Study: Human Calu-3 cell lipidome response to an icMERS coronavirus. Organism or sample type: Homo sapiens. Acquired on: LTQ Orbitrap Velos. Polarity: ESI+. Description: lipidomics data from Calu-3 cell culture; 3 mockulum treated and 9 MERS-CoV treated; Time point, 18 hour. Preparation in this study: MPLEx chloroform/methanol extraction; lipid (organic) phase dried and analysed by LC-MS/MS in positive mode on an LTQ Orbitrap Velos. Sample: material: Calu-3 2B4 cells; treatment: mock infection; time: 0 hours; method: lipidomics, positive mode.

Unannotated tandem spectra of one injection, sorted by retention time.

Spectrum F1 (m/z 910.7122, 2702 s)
Small [up to 10%]:
284.1438; 625.2574; 880.1024; 892.2957; 893.7498
Medium [10 to 30%]:
283.0212; 285.0972; 628.0946; 628.7264; 647.7721; 825.5571
Large [over 30%]:
648.5790; 649.6437; 650.6619

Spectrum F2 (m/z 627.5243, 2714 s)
Small [up to 10%]:
145.0508; 171.1903; 199.0817; 213.1667; 269.3020; 270.2302; 315.3141; 344.3338; 345.3934; 469.3842; 609.6346
Large [over 30%]:
339.3487; 340.3309; 341.3512

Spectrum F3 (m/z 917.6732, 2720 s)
Large [over 30%]:
469.4058; 470.4160; 471.4316

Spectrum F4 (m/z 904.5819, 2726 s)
Medium [10 to 30%]:
287.9397; 456.3900; 457.3630; 605.6725; 626.5433; 648.4722; 719.8112; 817.8002; 819.7703; 844.6434; 846.3077; 886.7571
Large [over 30%]:
286.9594; 887.7446

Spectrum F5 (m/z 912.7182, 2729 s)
Medium [10 to 30%]:
532.5991; 626.6329; 650.6614; 729.4725; 774.3516; 784.6237; 792.5233; 849.5807; 884.6918
Large [over 30%]:
649.4993; 652.6482; 825.7706; 827.7238; 895.8957

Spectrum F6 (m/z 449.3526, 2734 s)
Small [up to 10%]:
307.1637
Medium [10 to 30%]:
86.1124; 99.0315; 100.1249; 143.1586; 431.3933
Large [over 30%]:
85.0434; 141.0741; 142.0724; 289.1366; 290.1731; 291.1249; 308.2048; 309.2252

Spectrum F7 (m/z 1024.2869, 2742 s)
Small [up to 10%]:
265.3305; 622.3508; 667.2282; 672.6771; 1006.9926
Medium [10 to 30%]:
339.9989
Large [over 30%]:
650.3181; 668.3409

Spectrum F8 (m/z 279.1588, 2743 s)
Small [up to 10%]:
181.1877; 185.1719; 203.9843; 219.1982; 221.2221; 223.1675; 233.2503; 237.2357; 251.1312; 262.1173
Medium [10 to 30%]:
149.0694; 167.0636; 261.2566
Large [over 30%]:
205.0237

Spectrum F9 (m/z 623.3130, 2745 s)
Small [up to 10%]:
137.1074; 249.2626; 371.1681; 563.5394; 567.4770; 603.1274
Medium [10 to 30%]:
604.6008
Large [over 30%]:
267.1592; 321.9802; 605.6688; 606.4304

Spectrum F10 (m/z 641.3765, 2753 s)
Small [up to 10%]:
109.0569; 109.1026; 187.8281; 208.1277; 380.3985; 384.6721; 404.0516; 459.7980; 501.4349; 511.7270; 541.6324
Medium [10 to 30%]:
517.4215
Large [over 30%]:
146.9818; 495.4402

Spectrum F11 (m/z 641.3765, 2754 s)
Small [up to 10%]:
146.8515; 195.0847; 328.4031; 341.4107; 413.3436; 543.4821; 567.5380; 581.3884; 605.5701; 624.5064
Medium [10 to 30%]:
495.5328; 623.6400
Large [over 30%]:
517.4754

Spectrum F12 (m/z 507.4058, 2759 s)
Small [up to 10%]:
253.1253; 307.3207; 361.4132; 407.4648; 433.4355; 445.5068; 447.3835; 451.4486; 461.5585; 490.3954; 501.3802
Medium [10 to 30%]:
409.4292; 448.4943
Large [over 30%]:
489.4790

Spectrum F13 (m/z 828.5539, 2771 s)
Small [up to 10%]:
542.3542; 629.6324; 705.6649; 747.0670; 768.7028; 769.6158; 785.6095; 792.6593; 794.7336; 811.5517
Medium [10 to 30%]:
622.4151; 741.4940; 810.7008
Large [over 30%]:
183.9915

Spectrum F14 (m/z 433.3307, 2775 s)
Small [up to 10%]:
179.0770; 416.3248
Medium [10 to 30%]:
99.0929; 293.1880; 307.2462; 320.9036; 322.9443
Large [over 30%]:
85.0496; 127.0321; 141.0460; 148.9310; 275.0536; 289.0560; 415.4194

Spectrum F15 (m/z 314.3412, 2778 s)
Small [up to 10%]:
95.1233; 123.0091; 137.1574; 177.1663; 189.1758; 217.2100; 255.3080; 260.2260; 268.3050; 272.2742; 279.1374
Medium [10 to 30%]:
240.2805
Large [over 30%]:
296.3492; 297.3187

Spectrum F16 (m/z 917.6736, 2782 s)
Large [over 30%]:
469.3809; 470.3813; 471.3621

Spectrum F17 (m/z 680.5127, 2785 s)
Small [up to 10%]:
124.9998
Medium [10 to 30%]:
185.0769; 186.0777
Large [over 30%]:
184.0733

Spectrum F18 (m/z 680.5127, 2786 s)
Small [up to 10%]:
662.6170; 663.6138
Medium [10 to 30%]:
186.0018
Large [over 30%]:
184.0069; 185.0149; 340.4104

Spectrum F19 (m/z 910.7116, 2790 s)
Medium [10 to 30%]:
283.0551; 651.6596; 700.6830; 725.7294; 791.5634; 813.0491; 823.7181; 892.6173; 893.5829
Large [over 30%]:
649.5664; 650.6204; 793.6380; 826.5370; 850.6400

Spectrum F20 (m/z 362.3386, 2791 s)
Medium [10 to 30%]:
95.0804; 167.1368; 176.9881; 202.0930; 221.2142; 307.3317; 314.2562
Large [over 30%]:
264.2868; 280.2919; 302.2408; 303.1816; 308.3501; 326.0590; 345.3480

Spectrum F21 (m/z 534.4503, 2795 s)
Small [up to 10%]:
262.2359; 272.2735; 474.4794; 479.4383; 489.1044; 498.7170; 506.2156; 517.5075; 528.6652
Medium [10 to 30%]:
504.6841
Large [over 30%]:
516.6169

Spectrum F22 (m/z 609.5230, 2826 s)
Small [up to 10%]:
141.1425; 183.2256; 201.1078; 263.3152; 469.3441; 553.3939
Medium [10 to 30%]:
221.0913; 225.2193; 293.2205; 549.5009; 592.5740
Large [over 30%]:
281.2203; 355.1469; 591.5614

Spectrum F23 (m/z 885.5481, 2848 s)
Medium [10 to 30%]:
190.0031; 223.8918; 232.1412; 284.0244; 498.1067; 519.1344; 739.6439
Large [over 30%]:
184.0739; 283.0186; 285.2222; 341.2459; 341.3069; 651.4205; 722.5565

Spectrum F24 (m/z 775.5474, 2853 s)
Small [up to 10%]:
576.5029
Medium [10 to 30%]:
185.0769; 339.2885
Large [over 30%]:
184.0732

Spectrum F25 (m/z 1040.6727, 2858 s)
Small [up to 10%]:
506.4702; 554.6733; 698.6127; 859.9798; 878.7784; 915.9405; 919.7930; 955.3289; 980.6391; 1023.3502
Medium [10 to 30%]:
518.4483; 860.7148
Large [over 30%]:
536.5364; 1022.7056

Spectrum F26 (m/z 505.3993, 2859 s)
Small [up to 10%]:
296.2618; 363.2556; 365.3691; 403.4148; 463.5460; 488.7620; 489.4319
Medium [10 to 30%]:
379.4645; 385.2554; 400.2898; 443.4296; 469.3897; 497.5728
Large [over 30%]:
487.5776

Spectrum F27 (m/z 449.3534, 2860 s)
Small [up to 10%]:
95.0847; 107.0329; 137.1326; 168.0375; 358.6940; 377.2106
Medium [10 to 30%]:
151.0282; 337.2348
Large [over 30%]:
149.0234; 150.0268

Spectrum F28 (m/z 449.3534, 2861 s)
Medium [10 to 30%]:
85.0591; 99.0528; 143.0441; 150.9511; 431.4493
Large [over 30%]:
141.0358; 142.0443; 148.9674; 149.9538; 289.2886; 290.1756; 291.1609; 308.1914; 309.1956

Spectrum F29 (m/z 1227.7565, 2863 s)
Small [up to 10%]:
977.7189
Medium [10 to 30%]:
339.3151; 520.6719; 573.4500; 671.7581; 819.8527; 820.9266; 889.7081; 1082.8496
Large [over 30%]:
987.8219; 1065.9124; 1130.1938; 1170.0383; 1209.9407

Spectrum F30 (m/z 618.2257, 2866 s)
Small [up to 10%]:
261.2414; 318.1943; 471.3367; 540.5155; 557.6757; 560.5389
Medium [10 to 30%]:
283.3319; 483.4052; 558.4147; 559.8238; 583.5646; 601.5450
Large [over 30%]:
599.5244; 600.6036

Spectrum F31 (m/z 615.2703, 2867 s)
Small [up to 10%]:
272.3286; 329.4093; 340.0595; 341.1263; 555.5481; 596.2640
Medium [10 to 30%]:
342.0914; 597.4888
Large [over 30%]:
239.2190; 327.3702; 328.3699; 598.3274

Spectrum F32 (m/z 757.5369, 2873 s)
Small [up to 10%]:
98.9840; 143.1682; 222.2522; 265.2533; 306.6948; 417.7002; 424.4513; 631.3550; 686.4545
Medium [10 to 30%]:
186.0783
Large [over 30%]:
155.0104; 184.0733; 185.0766; 339.2892

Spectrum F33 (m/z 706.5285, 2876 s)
Small [up to 10%]:
688.5161
Medium [10 to 30%]:
185.0191; 186.0079
Large [over 30%]:
184.0133

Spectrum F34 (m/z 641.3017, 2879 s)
Medium [10 to 30%]:
204.2261; 340.3500; 354.3936; 446.3150; 469.3124; 483.5098; 517.5419; 531.6089; 542.6652; 582.1905; 583.5541
Large [over 30%]:
585.5680; 623.5190; 624.5950

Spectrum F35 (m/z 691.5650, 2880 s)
Medium [10 to 30%]:
185.9670; 673.5441
Large [over 30%]:
183.9956; 184.9666

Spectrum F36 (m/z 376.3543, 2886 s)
Small [up to 10%]:
95.1315; 117.0036; 121.0110; 203.8217; 214.2738; 275.0664; 332.6848; 354.8019
Medium [10 to 30%]:
292.2053; 293.1862
Large [over 30%]:
302.1863; 376.3551

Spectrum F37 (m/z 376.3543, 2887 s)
Small [up to 10%]:
97.1056; 100.0046; 208.9517; 269.0858; 288.3300; 317.1669; 318.3501; 319.2547; 320.2820; 321.1902; 335.2908; 349.3816
Medium [10 to 30%]:
359.3953
Large [over 30%]:
376.3522

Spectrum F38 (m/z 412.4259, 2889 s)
Small [up to 10%]:
218.0806; 269.2374; 302.2666; 356.3111; 366.4190; 370.4332; 376.3558; 403.9215
Medium [10 to 30%]:
352.3962
Large [over 30%]:
300.3362; 301.1435; 377.4500; 394.4861; 395.3688

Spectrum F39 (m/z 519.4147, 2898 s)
Small [up to 10%]:
221.1343; 445.4438; 461.4136; 473.5260; 474.3142; 477.5555; 489.7858; 491.5225; 510.9550
Medium [10 to 30%]:
262.2929; 263.2873; 459.4443; 502.5794
Large [over 30%]:
501.6107

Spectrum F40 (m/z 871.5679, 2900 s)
Small [up to 10%]:
95.0850; 189.1644; 260.2232; 269.2261; 343.2651
Medium [10 to 30%]:
184.0732; 261.0375; 295.2417; 313.2526; 369.2800; 505.2318; 589.5181
Large [over 30%]:
283.0189; 611.5405

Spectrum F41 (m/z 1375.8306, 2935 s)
Medium [10 to 30%]:
743.9246
Large [over 30%]:
540.8920; 559.6970; 644.7452; 781.4993; 839.6825; 1010.9233; 1031.7059; 1086.8779; 1115.9094; 1228.2711; 1357.1250

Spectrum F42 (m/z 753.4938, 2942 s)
Small [up to 10%]:
185.0771
Medium [10 to 30%]:
547.4717; 548.4753
Large [over 30%]:
146.9817; 184.0733; 569.4542; 570.4573; 693.4452; 694.4508

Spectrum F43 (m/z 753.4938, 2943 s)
Small [up to 10%]:
184.0835; 569.5851; 612.7691; 695.6019; 735.6484
Medium [10 to 30%]:
570.5882
Large [over 30%]:
693.5309; 694.5633

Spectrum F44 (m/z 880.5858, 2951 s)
Small [up to 10%]:
420.3928; 435.2250; 625.4631; 668.7076; 793.6786; 820.8921; 821.8367; 822.8922
Medium [10 to 30%]:
538.7368; 569.4720; 863.7098
Large [over 30%]:
184.0099; 287.0031; 862.8190

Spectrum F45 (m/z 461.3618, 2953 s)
Small [up to 10%]:
83.0763; 113.1182
Medium [10 to 30%]:
85.0442; 148.9272; 321.2441
Large [over 30%]:
99.0146; 141.0331; 155.0370; 289.0947; 303.1004; 307.1734

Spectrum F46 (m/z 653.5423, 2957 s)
Medium [10 to 30%]:
145.0150; 159.0078; 171.0896; 184.9934; 199.1607; 265.1146; 339.3501; 369.3645; 597.5598; 635.6711
Large [over 30%]:
341.3363; 342.3196; 343.3519; 371.2749

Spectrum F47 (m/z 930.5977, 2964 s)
Small [up to 10%]:
309.1234; 486.3992; 647.6295; 648.4417; 670.7386; 673.9962; 870.5441
Medium [10 to 30%]:
287.1620; 872.7912; 912.8554
Large [over 30%]:
469.4284; 470.5181; 483.4326; 484.5026

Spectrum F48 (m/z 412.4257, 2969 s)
Small [up to 10%]:
171.0936; 370.3204
Medium [10 to 30%]:
301.2330; 395.4545
Large [over 30%]:
394.4653

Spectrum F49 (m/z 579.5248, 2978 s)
Medium [10 to 30%]:
135.0330; 137.0604; 149.0884; 151.0774; 247.2321; 248.2276; 267.2968
Large [over 30%]:
239.2122; 240.2101; 265.2466; 266.2553; 321.2942; 322.2956; 504.5640

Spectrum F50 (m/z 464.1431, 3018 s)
Small [up to 10%]:
101.8638; 227.0391; 326.9847; 371.8685
Medium [10 to 30%]:
147.0657; 151.0416; 225.0443; 341.0163; 342.0194; 359.0276; 360.0282
Large [over 30%]:
149.0449; 343.0152; 361.0258

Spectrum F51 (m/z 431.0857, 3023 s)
Small [up to 10%]:
344.0254; 359.1259; 360.1884
Medium [10 to 30%]:
341.0767; 342.0835; 361.0721
Large [over 30%]:
343.0742

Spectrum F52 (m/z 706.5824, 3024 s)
Small [up to 10%]:
124.9998; 187.0816
Medium [10 to 30%]:
185.0768; 186.0776
Large [over 30%]:
184.0733

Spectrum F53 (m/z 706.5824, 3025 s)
Small [up to 10%]:
187.0539; 687.7099; 688.7267
Medium [10 to 30%]:
186.0002
Large [over 30%]:
184.0252; 184.9869

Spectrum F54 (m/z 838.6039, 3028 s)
Small [up to 10%]:
697.7305; 780.6102
Medium [10 to 30%]:
627.6998; 651.6371; 652.6622
Large [over 30%]:
653.6517

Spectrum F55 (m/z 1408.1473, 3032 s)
Small [up to 10%]:
685.6935; 686.7020; 717.7040; 718.7137; 886.1450
Medium [10 to 30%]:
705.6639; 888.7185
Large [over 30%]:
703.7440; 704.6865; 886.8071; 887.7284

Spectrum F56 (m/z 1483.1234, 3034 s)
Small [up to 10%]:
717.7157; 781.3179; 794.6608; 883.8123
Large [over 30%]:
703.6537; 780.6272; 963.7007

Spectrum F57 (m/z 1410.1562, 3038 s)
Small [up to 10%]:
686.6962; 687.7335; 707.6373; 718.7043; 719.6575; 890.7085
Medium [10 to 30%]:
886.6906
Large [over 30%]:
703.6827; 704.6931; 705.6733; 706.6500; 887.7551; 888.7419; 889.7155

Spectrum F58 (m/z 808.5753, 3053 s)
Small [up to 10%]:
185.9411; 623.5581; 650.2897; 749.5846
Medium [10 to 30%]:
184.9800; 726.6272
Large [over 30%]:
183.9728

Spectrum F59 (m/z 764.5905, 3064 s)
Small [up to 10%]:
577.6235; 746.6714
Medium [10 to 30%]:
183.9964; 578.6801; 666.5071
Large [over 30%]:
579.6245; 623.6131; 706.6292

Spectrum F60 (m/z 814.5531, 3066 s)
Small [up to 10%]:
603.7011; 673.6273; 716.6083; 756.7167
Medium [10 to 30%]:
627.6486; 628.6694
Large [over 30%]:
629.6491

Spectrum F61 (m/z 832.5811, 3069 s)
Small [up to 10%]:
184.9616; 355.1209; 478.3337; 552.4653; 576.2887; 633.6218; 647.6331; 734.5361; 773.5833; 814.6714; 815.6821
Medium [10 to 30%]:
745.5504; 772.6091
Large [over 30%]:
183.9509

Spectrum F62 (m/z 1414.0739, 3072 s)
Small [up to 10%]:
722.6356; 889.7120; 890.7010; 1354.1322
Medium [10 to 30%]:
708.5845; 720.6943; 721.6750
Large [over 30%]:
706.7582; 707.6288

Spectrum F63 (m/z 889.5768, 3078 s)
Small [up to 10%]:
104.1071; 217.0419; 271.2390; 289.2514; 317.0629; 341.3053; 413.9871; 706.5406; 726.6241; 840.6956; 886.6002
Medium [10 to 30%]:
345.2786; 629.5495
Large [over 30%]:
184.0733

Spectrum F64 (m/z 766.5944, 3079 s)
Small [up to 10%]:
95.0851; 109.1007; 121.1007; 124.9996; 186.0779; 561.4880; 583.4757; 668.4610
Medium [10 to 30%]:
146.9818; 185.0770
Large [over 30%]:
184.0734

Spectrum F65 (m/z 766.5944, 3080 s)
Small [up to 10%]:
581.6343; 623.5475; 624.8021; 748.6026; 749.4658
Medium [10 to 30%]:
183.9657; 583.5410; 668.6155
Large [over 30%]:
625.5688; 707.5245; 708.5889

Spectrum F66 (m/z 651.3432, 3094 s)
Small [up to 10%]:
595.4440; 632.5959
Medium [10 to 30%]:
277.2643; 341.2950
Large [over 30%]:
295.2579; 321.9839; 634.2208

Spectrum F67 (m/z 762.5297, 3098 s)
Small [up to 10%]:
185.0129; 603.6383; 625.5852; 703.5517
Medium [10 to 30%]:
184.0059; 621.5956
Large [over 30%]:
577.5864

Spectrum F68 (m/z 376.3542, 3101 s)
Medium [10 to 30%]:
109.1323; 165.1312; 271.2344; 275.2929; 293.1470; 300.2880; 317.2300; 318.9546; 330.2654; 331.3636; 348.3086; 367.9568
Large [over 30%]:
358.4150; 359.4434

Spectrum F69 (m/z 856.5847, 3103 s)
Small [up to 10%]:
570.5478; 673.5909; 741.7437; 838.7482
Medium [10 to 30%]:
769.5942; 796.6350; 797.6135
Large [over 30%]:
183.9923

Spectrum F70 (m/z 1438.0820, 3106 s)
Small [up to 10%]:
733.6202; 889.7406; 915.7816; 1379.1836
Medium [10 to 30%]:
720.7139; 746.6968
Large [over 30%]:
706.6844; 732.6835

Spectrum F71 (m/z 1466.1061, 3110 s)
Small [up to 10%]:
748.7941; 915.7482; 916.7637; 1406.3099; 1407.2902
Medium [10 to 30%]:
734.6716; 746.7072; 747.7067
Large [over 30%]:
732.7098; 733.6936

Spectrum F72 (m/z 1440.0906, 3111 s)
Small [up to 10%]:
890.7568; 915.7487; 916.7678; 1380.1625
Medium [10 to 30%]:
708.6616; 720.7154; 721.7169; 734.6486; 746.7027; 747.7142
Large [over 30%]:
706.7199; 707.6903; 732.7222; 733.6952

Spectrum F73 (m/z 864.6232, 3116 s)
Small [up to 10%]:
542.2051; 665.9033; 701.8417; 805.7100; 846.9484
Medium [10 to 30%]:
522.7236; 653.7777; 679.7159; 702.7097
Large [over 30%]:
540.6476; 806.7421

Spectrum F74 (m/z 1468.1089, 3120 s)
Small [up to 10%]:
746.7558; 749.8578; 750.7621; 917.7705; 918.8020; 1408.1904; 1409.1711
Medium [10 to 30%]:
736.6841; 747.7152; 748.8126
Large [over 30%]:
732.6746; 733.6892; 734.7162; 735.7050

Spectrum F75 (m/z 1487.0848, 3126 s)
Small [up to 10%]:
549.5613; 550.6682; 746.7406; 747.7263
Medium [10 to 30%]:
571.6011; 572.5989; 695.6146; 696.6150
Large [over 30%]:
754.6831; 755.6915

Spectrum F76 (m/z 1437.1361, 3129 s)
Small [up to 10%]:
704.8430; 719.7605; 733.5918; 746.6270; 916.6987
Large [over 30%]:
705.6562; 732.6141; 915.6823

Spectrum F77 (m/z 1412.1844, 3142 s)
Small [up to 10%]:
719.7866; 720.7163
Medium [10 to 30%]:
707.6588; 890.7230
Large [over 30%]:
705.7123; 706.6838; 888.8032; 889.7672

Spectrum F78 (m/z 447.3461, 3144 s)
Small [up to 10%]:
148.9686; 167.0168; 287.7057; 431.2308
Medium [10 to 30%]:
85.0790; 99.0700
Large [over 30%]:
141.0627; 289.1362; 307.2082

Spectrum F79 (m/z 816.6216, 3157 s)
Small [up to 10%]:
605.6772; 633.5119; 675.6718; 718.5592; 756.8102; 757.6322; 798.7881; 799.7018
Medium [10 to 30%]:
183.9672; 629.6818; 630.6866; 758.6419
Large [over 30%]:
631.6243

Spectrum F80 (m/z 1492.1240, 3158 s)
Small [up to 10%]:
772.6801; 916.7231; 942.7499; 1432.1814; 1433.2563
Medium [10 to 30%]:
734.6532; 746.6898; 747.6842; 773.7770
Large [over 30%]:
732.6477; 733.6461; 758.6986; 759.6845; 760.7512

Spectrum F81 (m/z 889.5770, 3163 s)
Small [up to 10%]:
184.0739; 203.0542; 265.0085; 605.5499; 629.5436; 706.4080
Medium [10 to 30%]:
285.0231; 606.5530; 607.5569
Large [over 30%]:
283.0190; 284.0223

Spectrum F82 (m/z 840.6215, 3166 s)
Small [up to 10%]:
629.6888; 657.1591; 676.6160; 781.6531; 822.8377
Medium [10 to 30%]:
653.7447; 654.6472
Large [over 30%]:
655.6522; 782.6431

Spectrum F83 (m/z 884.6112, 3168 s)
Medium [10 to 30%]:
306.8766; 606.6641
Large [over 30%]:
184.0062; 412.4471; 476.3670; 504.3560; 526.3412; 599.6039; 630.4309; 783.4419; 824.6093; 826.8672; 865.9663; 866.8220

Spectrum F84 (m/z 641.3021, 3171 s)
Small [up to 10%]:
249.3078; 622.1400
Medium [10 to 30%]:
339.9990
Large [over 30%]:
267.2254; 624.2318

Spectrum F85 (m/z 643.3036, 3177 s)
Small [up to 10%]:
249.2977; 340.0380; 341.0430; 623.7968
Medium [10 to 30%]:
268.2908; 269.2149; 342.0204; 625.0493
Large [over 30%]:
267.2797; 626.2336

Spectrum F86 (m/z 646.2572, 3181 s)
Small [up to 10%]:
236.1871; 268.2510; 326.2942
Medium [10 to 30%]:
342.2415; 344.0901; 360.2681; 520.4060; 583.5742; 588.7765; 601.2551; 610.7260; 616.9979
Large [over 30%]:
627.8013; 628.8229

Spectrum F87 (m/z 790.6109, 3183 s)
Small [up to 10%]:
591.6590; 604.7796; 692.6307; 731.6470
Medium [10 to 30%]:
184.0408; 605.6953; 730.6425; 732.6821
Large [over 30%]:
649.6648

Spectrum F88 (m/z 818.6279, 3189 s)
Medium [10 to 30%]:
605.7361; 619.7176; 633.0732; 635.5970; 649.6970; 677.6441; 720.6233; 800.7073
Large [over 30%]:
184.0496; 606.6697; 607.6284; 633.7598; 759.7239; 760.6701

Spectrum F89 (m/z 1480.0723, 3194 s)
Small [up to 10%]:
734.6979; 774.7280; 942.7057; 1420.1652; 1421.0865
Medium [10 to 30%]:
722.6430; 735.7358; 772.6930; 773.7197
Large [over 30%]:
720.5961; 721.6038; 758.6383; 759.6364; 760.6136

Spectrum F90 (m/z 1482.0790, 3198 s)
Small [up to 10%]:
124.9998; 261.1920; 377.1987; 382.0399; 415.8145; 521.9385; 558.4117; 830.0230; 1028.2167; 1302.9160; 1360.6985
Medium [10 to 30%]:
185.0767; 186.0776
Large [over 30%]:
184.0733

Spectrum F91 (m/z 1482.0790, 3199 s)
Small [up to 10%]:
735.5999
Medium [10 to 30%]:
724.6896; 774.6616; 792.5662; 1423.2697
Large [over 30%]:
720.5969; 721.5992; 722.7180; 723.6577; 736.7263; 759.6572; 760.6506; 761.7146; 762.8074
